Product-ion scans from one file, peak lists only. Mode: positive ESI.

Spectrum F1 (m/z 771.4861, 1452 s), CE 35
685.411 76
685.335 100
645.375 25
507.298 52
507.250 35
419.239 20

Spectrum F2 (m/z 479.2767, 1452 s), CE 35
462.293 6
461.287 38
458.233 6
457.232 3
457.137 3
456.172 3
454.255 3
453.252 14
436.246 4
435.244 22
434.259 6
419.255 3
419.225 3
409.252 4
409.225 3
408.751 100
391.216 4
352.145 4
338.165 5
337.162 3
330.737 3
287.146 4
283.175 3
259.085 4
251.080 3
233.070 23
199.094 3
189.043 5

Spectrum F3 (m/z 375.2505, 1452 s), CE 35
357.181 2
357.154 1
331.182 7
331.158 3
304.172 1
296.134 11
296.113 5
290.157 3
290.137 2
250.119 9
250.103 4
249.116 100
249.100 47
248.108 5
157.065 2
127.038 1

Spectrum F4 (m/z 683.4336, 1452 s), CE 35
597.285 23
597.268 100
419.167 75

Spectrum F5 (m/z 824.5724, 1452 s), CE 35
808.593 100
808.496 73
763.560 29
763.470 22
719.530 20
719.450 12
667.422 45
667.350 31
543.459 10
543.411 13
441.285 12
397.257 16
397.224 11
353.228 18
353.201 11
349.285 46
349.257 25
343.220 8
331.273 12
309.200 18
309.177 10
306.259 9
305.256 99
305.234 55
299.194 15
279.166 11
265.171 11
261.228 22

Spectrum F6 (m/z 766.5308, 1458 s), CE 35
750.546 100
750.460 53
705.514 28
705.434 20
661.483 19
661.412 13
623.393 41
623.327 28
617.454 9
529.395 8
441.285 8
397.257 12
353.228 15
353.200 8
343.222 8
335.268 39
335.243 21
317.257 11
309.200 15
309.177 8
299.194 10
292.243 8
291.240 80
291.219 42
279.167 7
265.171 9
247.212 17
235.138 8

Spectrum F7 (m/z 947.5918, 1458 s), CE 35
947.590 100
875.495 1
861.480 2
683.381 1

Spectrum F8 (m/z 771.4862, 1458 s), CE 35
771.475 100
685.382 1

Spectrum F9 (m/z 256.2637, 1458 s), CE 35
251.919 3
251.903 5
240.094 5
240.079 2
239.187 4
239.157 22
239.141 17
234.010 8
233.995 6
233.944 2
233.908 100
233.893 91
233.062 2
232.922 2
216.038 2
215.998 17
215.985 16
215.933 4
215.921 2
215.896 56
215.883 47
215.065 2
214.924 7
214.911 8
167.089 4
161.136 2
125.071 2
88.077 4

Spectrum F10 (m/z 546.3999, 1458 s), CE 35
530.262 17
529.311 100
403.186 8

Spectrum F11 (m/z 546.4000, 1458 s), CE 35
530.254 17
529.250 100
528.381 1
403.178 8
335.228 2

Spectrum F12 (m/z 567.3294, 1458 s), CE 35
556.653 8
549.364 100
549.310 67
535.935 7
527.135 7
510.426 7
507.350 12
507.302 12
503.337 8
491.913 7
488.287 45
488.046 7
481.238 8
481.197 8
470.276 76
466.232 7
463.859 7
441.337 50
435.991 8
426.235 49
426.197 10
423.237 8
421.270 10
347.310 7
321.896 8
303.129 8
260.784 8
199.098 7

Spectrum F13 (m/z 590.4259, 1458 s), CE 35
574.283 17
573.314 100
448.163 2
447.198 9
291.173 5

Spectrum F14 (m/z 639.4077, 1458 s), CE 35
567.243 14
554.177 10
553.255 100
513.221 55
375.168 46
315.205 12

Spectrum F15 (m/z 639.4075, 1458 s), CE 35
553.232 100
513.201 9
513.185 8
375.189 7
375.138 7

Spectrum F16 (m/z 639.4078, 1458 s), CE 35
554.246 6
553.246 100
513.251 7
513.203 10
375.179 5

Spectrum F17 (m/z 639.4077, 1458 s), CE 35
567.269 15
553.211 100
513.237 15
513.175 12
375.127 13
287.070 9

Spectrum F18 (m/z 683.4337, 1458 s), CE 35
611.299 43
597.307 47
597.262 100
419.179 49

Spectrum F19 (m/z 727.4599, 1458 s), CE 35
642.227 88
641.302 89
641.284 100
463.276 50

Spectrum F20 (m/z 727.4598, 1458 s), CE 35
727.466 100
641.333 1
641.302 1
463.218 1

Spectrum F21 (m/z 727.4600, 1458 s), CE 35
642.361 71
641.364 88
641.287 100

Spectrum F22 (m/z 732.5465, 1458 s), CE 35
716.560 63
716.478 44
671.526 21
671.453 15
627.496 12
627.430 9
583.467 7
548.360 14
548.306 7
547.356 100
547.302 67
503.327 12
503.278 8
495.408 6
459.297 2
451.378 6
441.286 9
397.256 8
353.228 11
353.200 7
327.211 8
309.200 14
309.177 6
301.282 23
301.260 11
265.172 8
257.254 21
257.237 10

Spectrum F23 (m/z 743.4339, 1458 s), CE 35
657.228 100
617.148 92

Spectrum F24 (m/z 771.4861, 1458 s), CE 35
685.362 66
685.301 100

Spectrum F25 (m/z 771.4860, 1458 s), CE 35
685.342 77
507.279 100

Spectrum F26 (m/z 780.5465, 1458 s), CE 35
764.563 18
764.474 13
763.628 7
763.560 100
763.470 70
763.411 6
719.531 5
719.448 4
675.500 3
675.428 3
623.393 10
623.327 7
600.635 2
543.412 2
441.283 2
353.201 2
349.285 7
349.258 4
331.273 3
309.200 3
306.259 2
305.256 16
305.234 8
299.194 2
279.165 2
264.274 1
261.228 4
235.138 2

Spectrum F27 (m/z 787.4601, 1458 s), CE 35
701.330 100
701.274 99

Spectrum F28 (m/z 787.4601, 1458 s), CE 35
701.309 100
661.403 70

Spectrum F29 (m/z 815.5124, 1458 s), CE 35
729.305 100

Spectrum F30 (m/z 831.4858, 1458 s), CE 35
831.486 100
745.307 1

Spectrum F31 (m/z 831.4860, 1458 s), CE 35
831.456 100
830.518 1
830.483 1

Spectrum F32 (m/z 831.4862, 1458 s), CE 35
831.422 100
830.437 17

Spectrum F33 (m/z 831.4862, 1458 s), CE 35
745.205 100

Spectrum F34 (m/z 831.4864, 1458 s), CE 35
745.398 100

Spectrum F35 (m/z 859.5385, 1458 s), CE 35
283.029 100

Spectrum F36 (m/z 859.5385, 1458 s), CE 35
859.500 100
858.633 1

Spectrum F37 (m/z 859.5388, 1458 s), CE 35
599.461 100

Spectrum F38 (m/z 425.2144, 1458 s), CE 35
383.130 1
366.091 15
365.137 100
281.137 2
281.103 2

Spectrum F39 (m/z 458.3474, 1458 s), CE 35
442.190 17
441.257 100
315.116 3
315.087 2

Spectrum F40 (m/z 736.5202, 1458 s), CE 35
720.534 24
720.452 16
719.449 100
719.396 4
675.500 7
675.426 4
631.471 5
631.405 3
587.441 1
579.363 13
579.304 9
397.257 2
353.228 3
349.285 10
349.257 6
331.273 2
309.200 4
309.177 2
306.259 2
305.256 16
305.234 10
299.194 2
279.166 2
265.171 2
261.228 4
261.210 2
255.165 2
235.138 2

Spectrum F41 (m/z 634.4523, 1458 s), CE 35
618.458 9
617.504 6
617.454 100
617.390 69
573.425 3
573.367 2
529.396 2
529.344 2
492.308 1
491.305 7
491.259 5
335.268 5
335.243 3
317.257 1
309.200 1
299.194 1
291.240 7
291.219 4
279.167 1
247.212 1

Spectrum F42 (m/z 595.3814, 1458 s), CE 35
523.310 9
523.259 5
510.299 5
509.293 100
509.245 21
476.293 5
469.259 74
469.217 46
449.304 4
375.212 19
375.181 12
347.179 14
347.152 8
331.183 34
331.158 18
315.187 7
303.150 7
287.155 11
287.134 5
271.159 12
271.140 6
259.122 6
257.142 5
243.126 23
243.110 10
227.131 4
215.094 4
199.098 11

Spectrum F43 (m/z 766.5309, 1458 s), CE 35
750.546 17
750.460 9
749.609 6
749.543 100
705.514 5
705.434 4
661.483 3
661.412 2
623.393 8
623.327 5
617.454 1
441.285 2
397.257 2
353.228 3
353.200 1
343.222 1
335.268 7
335.243 4
317.257 2
309.200 3
309.177 1
299.194 2
291.240 13
291.219 8
265.171 1
247.212 3
247.195 1
235.138 1

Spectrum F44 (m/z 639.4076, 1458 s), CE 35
553.256 17
553.235 100
375.147 14

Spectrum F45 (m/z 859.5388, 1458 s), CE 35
859.538 100
787.445 1
773.429 8
733.398 1
639.356 1
611.325 1
595.330 2
567.298 1
507.277 1
419.225 1

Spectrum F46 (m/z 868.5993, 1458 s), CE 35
852.576 33
851.573 100
850.501 3
823.536 11
822.531 37
809.546 7
807.546 4
780.552 4
711.416 9
686.536 12
685.460 4
612.296 10
601.518 7
586.282 9
528.345 4
504.344 11
502.329 7
479.333 4
478.329 11
462.334 3
441.269 3
397.243 4
353.217 5
349.274 10
331.263 3
309.191 4
305.247 23
261.221 5

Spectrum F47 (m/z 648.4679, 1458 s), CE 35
632.475 19
632.408 9
631.404 100
630.647 2
630.581 1
587.441 5
587.382 3
543.412 4
543.359 2
492.308 2
492.262 2
491.305 14
491.259 9
403.247 1
349.285 8
349.257 5
331.273 2
331.248 1
309.200 2
306.260 1
305.256 11
305.234 6
299.194 2
279.167 2
265.171 1
261.228 2
235.138 1
221.143 1

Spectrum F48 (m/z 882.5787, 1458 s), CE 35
838.560 36
837.557 100
815.512 21
794.532 6
793.530 6
711.416 14
623.502 27
622.489 50
621.485 25
601.520 10
600.507 9
599.503 12
397.243 8
387.237 6
353.217 9
343.212 9
336.261 5
335.258 35
317.247 13
309.191 10
299.185 11
292.235 13
291.232 95
289.253 11
283.019 28
279.159 6
273.221 8
247.205 6

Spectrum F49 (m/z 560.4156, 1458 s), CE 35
544.416 11
544.362 12
543.359 100
499.383 1
404.250 2
404.216 1
403.247 16
403.213 9
349.285 5
349.257 3
305.257 3
305.234 2

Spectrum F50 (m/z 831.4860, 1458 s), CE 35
745.415 100
745.330 59

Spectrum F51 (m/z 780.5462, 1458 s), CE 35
764.563 100
764.474 71
719.530 32
719.449 24
675.501 21
675.427 14
631.470 10
623.393 53
623.327 36
441.286 10
397.257 12
353.228 18
349.285 47
349.257 27
343.222 9
331.273 14
331.249 8
309.199 19
309.177 9
306.259 9
305.256 99
305.234 54
299.194 12
279.166 9
265.171 10
261.228 22
261.210 11
235.138 8
